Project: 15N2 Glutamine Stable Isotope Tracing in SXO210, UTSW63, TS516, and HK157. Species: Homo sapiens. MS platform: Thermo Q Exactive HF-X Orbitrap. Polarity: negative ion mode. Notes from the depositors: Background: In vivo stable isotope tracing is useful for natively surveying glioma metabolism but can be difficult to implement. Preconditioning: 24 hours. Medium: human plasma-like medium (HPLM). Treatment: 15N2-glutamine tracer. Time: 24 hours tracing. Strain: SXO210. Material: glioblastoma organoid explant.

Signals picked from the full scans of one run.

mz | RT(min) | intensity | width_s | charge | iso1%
164.461 | 13.53 | 5.7e4 | 12 | - | -
239.140 | 13.53 | 4.3e4 | 12 | - | -
165.007 | 13.55 | 2.1e5 | 16 | - | -
122.022 | 13.55 | 1.4e5 | 106 | - | -
156.005 | 13.55 | 1.3e5 | 72 | - | -
96.977 | 13.55 | 1.0e5 | 12 | - | -
191.056 | 13.55 | 8.3e4 | 40 | - | -
156.066 | 13.55 | 6.5e4 | 33 | - | -
282.207 | 13.55 | 6.1e4 | 10 | - | -
131.071 | 13.55 | 6.0e4 | 23 | - | -
282.958 | 13.55 | 5.7e4 | 31 | - | -
339.927 | 13.55 | 4.9e4 | 21 | - | -
389.891 | 13.55 | 4.0e4 | 16 | - | -
86.025 | 13.57 | 8.2e4 | 15 | - | -
302.890 | 13.57 | 8.0e4 | 61 | - | -
138.987 | 13.57 | 4.9e4 | 9 | - | -
113.035 | 13.57 | 4.5e4 | 17 | - | -
80.012 | 13.57 | 4.4e4 | 23 | - | -
128.037 | 13.57 | 3.9e4 | 27 | - | -
121.054 | 13.58 | 3.4e5 | 22 | - | -
130.051 | 13.58 | 9.2e4 | 7 | - | -
129.092 | 13.58 | 7.4e4 | 36 | - | -
241.217 | 13.58 | 6.5e4 | 37 | - | -
141.048 | 13.58 | 5.1e4 | 66 | - | -
136.991 | 13.60 | 1.5e5 | 61 | - | -
119.060 | 13.60 | 1.4e5 | 9 | - | -
119.032 | 13.60 | 9.3e4 | 24 | - | -
71.014 | 13.60 | 8.9e4 | 9 | - | -
351.012 | 13.60 | 7.6e4 | 27 | - | -
171.066 | 13.60 | 7.2e4 | 80 | - | -
242.966 | 13.60 | 6.3e4 | 43 | - | -
166.027 | 13.60 | 5.8e4 | 15 | - | -
155.037 | 13.60 | 5.8e4 | 27 | - | -
305.023 | 13.60 | 4.5e4 | 8 | - | -
434.928 | 13.62 | 5.7e4 | 13 | - | -
94.993 | 13.64 | 4.8e5 | 15 | - | -
77.040 | 13.64 | 2.7e5 | 16 | - | -
158.970 | 13.64 | 2.0e5 | 84 | - | -
165.028 | 13.64 | 1.6e5 | 14 | - | -
134.047 | 13.64 | 7.3e4 | 60 | - | -
297.243 | 13.64 | 4.5e4 | 5 | - | -
275.935 | 13.64 | 3.9e4 | 8 | - | -
166.054 | 13.66 | 6.3e5 | 91 | - | -
143.108 | 13.66 | 1.2e5 | 47 | - | -
95.980 | 13.66 | 1.2e5 | 23 | - | -
171.139 | 13.66 | 6.7e4 | 22 | - | -
234.872 | 13.66 | 5.3e4 | 22 | - | -
79.957 | 13.66 | 4.5e4 | 12 | - | -
272.097 | 13.66 | 4.0e4 | 30 | - | -
204.970 | 13.68 | 1.0e5 | 22 | - | -
84.991 | 13.68 | 9.7e4 | 46 | - | -
291.083 | 13.68 | 5.4e4 | 28 | - | -
174.041 | 13.68 | 5.1e4 | 12 | - | -
154.087 | 13.68 | 5.0e4 | 13 | - | -
255.238 | 13.68 | 4.6e4 | 7 | - | -
318.921 | 13.68 | 4.2e4 | 10 | - | -
254.961 | 13.70 | 9.3e4 | 29 | - | -
194.910 | 13.70 | 6.9e4 | 15 | - | -
233.924 | 13.72 | 9.8e4 | 16 | - | -
261.073 | 13.72 | 4.5e4 | 12 | - | -
164.981 | 13.74 | 4.8e5 | 5 | - | -
225.281 | 13.74 | 2.1e5 | 58 | - | -
330.922 | 13.74 | 7.7e4 | 22 | - | -
119.012 | 13.74 | 7.0e4 | 9 | - | -
209.934 | 13.74 | 6.2e4 | 35 | - | -
141.019 | 13.74 | 6.0e4 | 5 | - | -
84.009 | 13.74 | 4.4e4 | 21 | - | -
280.957 | 13.76 | 6.6e4 | 43 | - | -
282.207 | 13.76 | 5.8e4 | 24 | - | -
408.891 | 13.76 | 5.7e4 | 47 | - | -
162.020 | 13.76 | 4.1e4 | 12 | - | -
233.155 | 13.76 | 3.9e4 | 23 | - | -
191.020 | 13.78 | 2.8e5 | 48 | - | -
147.030 | 13.78 | 8.5e4 | 15 | - | -
177.040 | 13.78 | 8.1e4 | 51 | - | -
180.088 | 13.78 | 6.7e4 | 29 | - | -
174.962 | 13.78 | 4.7e4 | 31 | - | -
262.976 | 13.78 | 4.0e4 | 18 | - | -
139.004 | 13.78 | 3.9e4 | 15 | - | -
172.915 | 13.78 | 3.8e4 | 10 | - | -
227.201 | 13.80 | 9.8e4 | 52 | - | -
179.035 | 13.80 | 6.9e4 | 7 | - | -
197.958 | 13.80 | 6.7e4 | 16 | - | -
159.066 | 13.80 | 6.2e4 | 61 | - | -
114.980 | 13.82 | 1.6e5 | 80 | - | -
260.873 | 13.82 | 1.3e5 | 13 | - | -
194.910 | 13.82 | 7.1e4 | 15 | - | -
115.015 | 13.82 | 6.2e4 | 13 | - | -
164.983 | 13.82 | 6.2e4 | 8 | - | -
125.024 | 13.82 | 6.2e4 | 69 | - | -
510.876 | 13.82 | 5.2e4 | 12 | - | -
199.134 | 13.82 | 5.0e4 | 36 | - | -
200.912 | 13.82 | 4.6e4 | 27 | - | -
239.140 | 13.82 | 3.9e4 | 8 | - | -
94.993 | 13.83 | 5.1e5 | 14 | - | -
78.959 | 13.83 | 3.4e5 | 88 | - | -
165.006 | 13.83 | 2.0e5 | 10 | - | -
169.098 | 13.83 | 8.1e4 | 79 | - | -
163.061 | 13.83 | 7.5e4 | 52 | - | -
139.938 | 13.83 | 6.8e4 | 12 | - | -
356.898 | 13.83 | 5.2e4 | 16 | - | -
241.144 | 13.83 | 4.4e4 | 9 | - | -
194.947 | 13.83 | 4.1e4 | 20 | - | -
165.002 | 13.85 | 1.6e5 | 18 | - | -
166.018 | 13.85 | 1.1e5 | 40 | - | -
160.949 | 13.85 | 7.6e4 | 64 | - | -
456.857 | 13.85 | 6.9e4 | 21 | - | -
224.165 | 13.85 | 6.0e4 | 8 | - | -
488.905 | 13.85 | 4.6e4 | 13 | - | -
224.878 | 13.85 | 4.2e4 | 9 | - | -
184.984 | 13.87 | 2.6e5 | 57 | - | -
127.015 | 13.87 | 1.6e5 | 81 | - | -
165.579 | 13.87 | 6.4e4 | 9 | - | -
184.938 | 13.87 | 5.7e4 | 55 | - | -
78.919 | 13.87 | 4.4e4 | 15 | - | -
80.012 | 13.87 | 4.4e4 | 14 | - | -
77.834 | 13.87 | 4.4e4 | 22 | - | -
173.082 | 13.89 | 6.8e4 | 7 | - | -
123.009 | 13.89 | 6.5e4 | 48 | - | -
133.014 | 13.89 | 5.8e4 | 67 | - | -
179.056 | 13.89 | 4.1e4 | 9 | - | -
138.019 | 13.91 | 1.4e5 | 25 | - | -
178.972 | 13.91 | 9.0e4 | 6 | - | -
88.988 | 13.91 | 4.6e4 | 9 | - | -
247.022 | 13.91 | 4.5e4 | 23 | - | -
154.014 | 13.91 | 4.2e4 | 9 | - | -
299.026 | 13.91 | 3.9e4 | 15 | - | -
132.982 | 13.93 | 2.3e5 | 80 | - | -
388.892 | 13.93 | 2.0e5 | 35 | - | -
338.984 | 13.93 | 1.7e5 | 92 | - | -
351.012 | 13.93 | 8.8e4 | 17 | - | -
135.045 | 13.93 | 6.8e4 | 31 | - | -
123.904 | 13.93 | 4.8e4 | 52 | - | -
164.035 | 13.93 | 4.6e4 | 33 | - | -
269.212 | 13.93 | 4.5e4 | 37 | - | -
490.840 | 13.93 | 4.5e4 | 18 | - | -
185.155 | 13.93 | 4.4e4 | 9 | - | -
121.055 | 13.95 | 2.9e5 | 13 | - | -
99.009 | 13.95 | 1.1e5 | 23 | - | -
344.958 | 13.95 | 7.8e4 | 55 | - | -
291.083 | 13.95 | 7.2e4 | 9 | - | -
286.916 | 13.95 | 4.2e4 | 15 | - | -
246.981 | 13.97 | 1.5e5 | 79 | - | -
302.947 | 13.97 | 7.9e4 | 84 | - | -
147.030 | 13.97 | 7.0e4 | 6 | - | -
165.003 | 13.99 | 1.7e5 | 10 | - | -
221.066 | 13.99 | 8.4e4 | 29 | - | -
242.985 | 13.99 | 6.2e4 | 27 | - | -
121.040 | 13.99 | 5.4e4 | 8 | - | -
282.958 | 13.99 | 4.0e4 | 13 | - | -
87.045 | 14.01 | 4.7e5 | 89 | - | -
165.007 | 14.01 | 2.4e5 | 9 | - | -
98.025 | 14.01 | 2.0e5 | 44 | - | -
343.995 | 14.01 | 1.6e5 | 46 | - | -
223.020 | 14.01 | 1.5e5 | 58 | - | -
127.001 | 14.01 | 1.0e5 | 17 | - | -
326.188 | 14.01 | 6.9e4 | 72 | - | -
328.984 | 14.01 | 5.9e4 | 54 | - | -
412.863 | 14.01 | 5.0e4 | 10 | - | -
120.022 | 14.01 | 4.9e4 | 12 | - | -
237.091 | 14.01 | 4.7e4 | 28 | - | -
94.993 | 14.03 | 4.9e5 | 13 | - | -
181.009 | 14.03 | 2.7e5 | 109 | - | -
125.900 | 14.03 | 2.3e5 | 79 | - | -
165.036 | 14.03 | 2.1e5 | 13 | - | -
165.030 | 14.03 | 2.0e5 | 7 | - | -
137.996 | 14.03 | 1.4e5 | 88 | - | -
117.056 | 14.03 | 1.2e5 | 89 | - | -
156.994 | 14.03 | 8.6e4 | 37 | - | -
165.897 | 14.03 | 6.4e4 | 86 | - | -
261.073 | 14.03 | 5.1e4 | 40 | - | -
97.029 | 14.03 | 4.7e4 | 24 | - | -
308.186 | 14.03 | 4.2e4 | 8 | - | -
165.028 | 14.05 | 2.1e5 | 14 | - | -
204.913 | 14.05 | 7.3e4 | 35 | - | -
154.966 | 14.05 | 6.2e4 | 10 | - | -
167.057 | 14.05 | 5.5e4 | 63 | - | -
550.861 | 14.07 | 5.9e4 | 29 | - | -
179.011 | 14.07 | 5.8e4 | 9 | - | -
389.891 | 14.07 | 4.7e4 | 31 | - | -
370.881 | 14.08 | 1.4e5 | 25 | - | -
140.035 | 14.08 | 8.0e4 | 23 | - | -
171.139 | 14.08 | 7.4e4 | 40 | - | -
138.987 | 14.08 | 6.5e4 | 46 | - | -
155.947 | 14.08 | 6.4e4 | 53 | - | -
312.172 | 14.08 | 6.3e4 | 35 | - | -
534.887 | 14.08 | 4.4e4 | 21 | - | -
101.025 | 14.10 | 4.9e5 | 6 | - | -
165.025 | 14.10 | 2.7e5 | 37 | - | -
174.992 | 14.10 | 2.5e5 | 80 | - | -
99.009 | 14.10 | 9.6e4 | 6 | - | -
572.843 | 14.10 | 6.1e4 | 57 | - | -
163.004 | 14.10 | 5.3e4 | 9 | - | -
270.889 | 14.10 | 4.9e4 | 8 | - | -
356.898 | 14.10 | 4.8e4 | 5 | - | -
251.947 | 14.10 | 4.7e4 | 17 | - | -
426.961 | 14.10 | 4.2e4 | 8 | - | -
73.029 | 14.12 | 3.9e5 | 28 | - | -
137.940 | 14.12 | 3.8e5 | 79 | - | -
119.059 | 14.12 | 1.5e5 | 10 | - | -
96.009 | 14.12 | 1.2e5 | 28 | - | -
121.039 | 14.12 | 9.7e4 | 9 | - | -
292.946 | 14.12 | 7.7e4 | 22 | - | -
212.835 | 14.12 | 6.9e4 | 40 | - | -
280.957 | 14.12 | 6.8e4 | 6 | - | -
155.037 | 14.12 | 6.6e4 | 38 | - | -
116.959 | 14.12 | 6.5e4 | 15 | - | -
209.934 | 14.12 | 5.5e4 | 25 | - | -
92.975 | 14.12 | 4.9e4 | 8 | - | -
215.980 | 14.12 | 4.8e4 | 18 | - | -
262.976 | 14.12 | 4.6e4 | 8 | - | -
121.054 | 14.14 | 3.4e5 | 10 | - | -
201.025 | 14.14 | 1.7e5 | 39 | - | -
119.037 | 14.14 | 1.0e5 | 8 | - | -
165.044 | 14.14 | 7.3e4 | 54 | - | -
123.009 | 14.14 | 6.5e4 | 14 | - | -
127.040 | 14.14 | 5.6e4 | 21 | - | -
118.051 | 14.14 | 4.4e4 | 5 | - | -
110.025 | 14.16 | 1.1e5 | 8 | - | -
438.900 | 14.16 | 5.4e4 | 32 | - | -
123.902 | 14.18 | 5.5e5 | 55 | - | -
198.954 | 14.18 | 2.1e5 | 97 | - | -
339.200 | 14.18 | 1.4e5 | 79 | - | -
232.937 | 14.18 | 1.1e5 | 48 | - | -
99.009 | 14.18 | 1.1e5 | 12 | - | -
142.051 | 14.18 | 9.6e4 | 21 | - | -
147.030 | 14.18 | 7.8e4 | 29 | - | -
165.579 | 14.18 | 7.1e4 | 25 | - | -
510.876 | 14.18 | 5.4e4 | 13 | - | -
78.919 | 14.18 | 5.2e4 | 23 | - | -
352.997 | 14.18 | 4.9e4 | 6 | - | -
392.918 | 14.18 | 4.6e4 | 18 | - | -
334.969 | 14.18 | 4.5e4 | 10 | - | -
84.009 | 14.18 | 4.2e4 | 13 | - | -
97.029 | 14.18 | 4.1e4 | 22 | - | -
196.970 | 14.20 | 1.3e5 | 57 | - | -
180.017 | 14.20 | 1.2e5 | 60 | - | -
178.973 | 14.20 | 1.1e5 | 29 | - | -
153.030 | 14.20 | 1.0e5 | 36 | - | -
410.928 | 14.20 | 6.6e4 | 57 | - | -
418.901 | 14.20 | 4.9e4 | 14 | - | -
259.921 | 14.20 | 4.9e4 | 8 | - | -
318.921 | 14.20 | 4.5e4 | 17 | - | -
154.950 | 14.20 | 4.3e4 | 8 | - | -
335.902 | 14.20 | 4.1e4 | 9 | - | -
328.925 | 14.22 | 6.1e5 | 79 | 1 | 19
106.041 | 14.22 | 1.0e5 | 15 | - | -
164.463 | 14.22 | 5.3e4 | 12 | - | -
103.004 | 14.22 | 4.0e4 | 14 | - | -
165.057 | 14.24 | 5.7e5 | 6 | - | -
121.005 | 14.24 | 3.5e5 | 12 | - | -
154.960 | 14.24 | 2.7e5 | 70 | - | -
165.007 | 14.24 | 2.3e5 | 12 | - | -
164.011 | 14.24 | 1.5e5 | 45 | - | -
310.914 | 14.24 | 1.1e5 | 44 | - | -
120.972 | 14.24 | 1.1e5 | 47 | - | -
154.966 | 14.24 | 5.8e4 | 17 | - | -
282.957 | 14.24 | 5.0e4 | 8 | - | -
244.965 | 14.24 | 4.6e4 | 24 | - | -
99.045 | 14.24 | 4.5e4 | 20 | - | -
71.014 | 14.24 | 4.5e4 | 28 | - | -
118.009 | 14.24 | 4.3e4 | 12 | - | -
87.020 | 14.24 | 4.2e4 | 13 | - | -
167.026 | 14.26 | 3.2e5 | 58 | - | -
77.040 | 14.26 | 2.2e5 | 5 | - | -
88.988 | 14.26 | 4.8e4 | 24 | - | -
129.056 | 14.28 | 2.0e5 | 85 | - | -
120.035 | 14.28 | 1.5e5 | 17 | - | -
474.866 | 14.28 | 7.1e4 | 53 | - | -
237.124 | 14.28 | 6.5e4 | 54 | - | -
356.898 | 14.28 | 4.9e4 | 8 | - | -
270.889 | 14.28 | 4.4e4 | 18 | - | -
113.035 | 14.28 | 4.1e4 | 13 | - | -
284.978 | 14.30 | 8.9e4 | 17 | - | -
94.030 | 14.30 | 7.2e4 | 18 | - | -
154.014 | 14.30 | 6.0e4 | 16 | - | -
164.148 | 14.30 | 5.2e4 | 43 | - | -
233.978 | 14.30 | 4.7e4 | 18 | - | -
94.993 | 14.32 | 5.7e5 | 16 | - | -
139.007 | 14.32 | 9.4e4 | 16 | - | -
136.040 | 14.32 | 6.9e4 | 21 | - | -
112.004 | 14.32 | 6.6e4 | 38 | - | -
130.087 | 14.32 | 6.4e4 | 39 | - | -
77.834 | 14.32 | 3.9e4 | 10 | - | -
77.040 | 14.33 | 2.9e5 | 10 | - | -
119.059 | 14.33 | 1.5e5 | 16 | - | -
196.065 | 14.33 | 9.0e4 | 20 | - | -
102.056 | 14.33 | 7.1e4 | 15 | - | -
241.217 | 14.33 | 6.7e4 | 36 | - | -
556.869 | 14.33 | 6.0e4 | 20 | - | -
139.975 | 14.33 | 5.5e4 | 17 | - | -
150.002 | 14.33 | 5.5e4 | 36 | - | -
300.490 | 14.33 | 5.4e4 | 49 | - | -
252.944 | 14.33 | 4.8e4 | 8 | - | -
118.969 | 14.33 | 4.5e4 | 18 | - | -
488.905 | 14.33 | 4.5e4 | 8 | - | -
129.039 | 14.33 | 3.9e4 | 12 | - | -
138.007 | 14.35 | 7.3e4 | 22 | - | -
224.165 | 14.35 | 6.2e4 | 27 | - | -
199.134 | 14.35 | 4.8e4 | 10 | - | -
263.012 | 14.35 | 4.6e4 | 42 | - | -
256.991 | 14.37 | 4.2e5 | 73 | - | -
121.027 | 14.37 | 2.2e5 | 14 | - | -
407.902 | 14.37 | 1.9e5 | 61 | - | -
116.934 | 14.37 | 1.9e5 | 92 | - | -
251.947 | 14.37 | 7.2e4 | 17 | - | -
234.976 | 14.37 | 5.9e4 | 76 | - | -
80.917 | 14.37 | 5.3e4 | 62 | - | -
200.912 | 14.37 | 5.3e4 | 28 | - | -
139.015 | 14.37 | 4.2e4 | 12 | - | -
94.993 | 14.39 | 5.9e5 | 10 | - | -
158.989 | 14.39 | 1.2e5 | 62 | - | -
164.461 | 14.39 | 9.1e4 | 31 | - | -
165.579 | 14.39 | 8.4e4 | 13 | - | -
187.097 | 14.39 | 7.1e4 | 85 | - | -
256.902 | 14.39 | 6.6e4 | 20 | - | -
335.902 | 14.39 | 4.6e4 | 12 | - | -
87.010 | 14.39 | 4.4e4 | 31 | - | -
351.860 | 14.39 | 4.2e4 | 8 | - | -
197.958 | 14.39 | 4.0e4 | 10 | - | -
162.020 | 14.39 | 3.9e4 | 11 | - | -
263.035 | 14.41 | 1.4e5 | 50 | - | -
159.066 | 14.41 | 8.7e4 | 20 | - | -
470.895 | 14.41 | 6.5e4 | 69 | - | -
121.022 | 14.41 | 6.0e4 | 24 | - | -
183.974 | 14.41 | 5.9e4 | 8 | - | -
146.046 | 14.41 | 4.7e4 | 7 | - | -
286.974 | 14.41 | 4.5e4 | 15 | - | -
174.040 | 14.41 | 4.3e4 | 8 | - | -
159.102 | 14.41 | 4.0e4 | 9 | - | -
121.054 | 14.43 | 3.4e5 | 15 | - | -
121.032 | 14.43 | 2.2e5 | 20 | - | -
101.062 | 14.43 | 1.1e5 | 9 | - | -
157.994 | 14.43 | 8.3e4 | 36 | - | -
155.037 | 14.43 | 6.5e4 | 12 | - | -
389.891 | 14.43 | 6.2e4 | 7 | - | -
94.982 | 14.43 | 4.5e4 | 8 | - | -
299.002 | 14.45 | 9.9e4 | 9 | - | -
96.977 | 14.45 | 8.2e4 | 10 | - | -
313.053 | 14.45 | 5.0e4 | 28 | - | -
392.917 | 14.45 | 4.8e4 | 9 | - | -
242.985 | 14.45 | 4.4e4 | 20 | - | -
204.913 | 14.45 | 4.3e4 | 9 | - | -
185.082 | 14.45 | 4.2e4 | 6 | - | -
165.897 | 14.45 | 4.2e4 | 22 | - | -
334.968 | 14.45 | 4.0e4 | 8 | - | -
312.172 | 14.45 | 3.9e4 | 7 | - | -
142.996 | 14.47 | 1.9e5 | 80 | - | -
223.028 | 14.47 | 1.1e5 | 25 | - | -
352.925 | 14.47 | 9.3e4 | 58 | - | -
370.935 | 14.47 | 8.7e4 | 13 | - | -
484.879 | 14.47 | 7.9e4 | 63 | - | -
173.082 | 14.47 | 4.3e4 | 14 | - | -
158.925 | 14.49 | 4.6e5 | 7 | - | -
121.005 | 14.49 | 3.1e5 | 5 | - | -
398.824 | 14.49 | 1.2e5 | 5 | - | -
154.966 | 14.49 | 6.3e4 | 6 | - | -
131.071 | 14.49 | 5.7e4 | 5 | - | -
300.491 | 14.49 | 4.4e4 | 5 | - | -
128.037 | 14.49 | 4.3e4 | 5 | - | -
94.963 | 14.49 | 4.0e4 | 10 | - | -
214.981 | 14.51 | 5.5e5 | 79 | - | -
329.030 | 14.51 | 4.7e5 | 88 | - | -
172.970 | 14.51 | 4.6e5 | 79 | - | -
184.984 | 14.51 | 2.0e5 | 12 | - | -
225.280 | 14.51 | 1.8e5 | 20 | - | -
109.041 | 14.51 | 1.4e5 | 8 | - | -
408.899 | 14.51 | 1.3e5 | 30 | - | -
340.840 | 14.51 | 1.2e5 | 7 | - | -
239.060 | 14.51 | 1.0e5 | 108 | - | -
165.008 | 14.53 | 3.7e5 | 5 | - | -
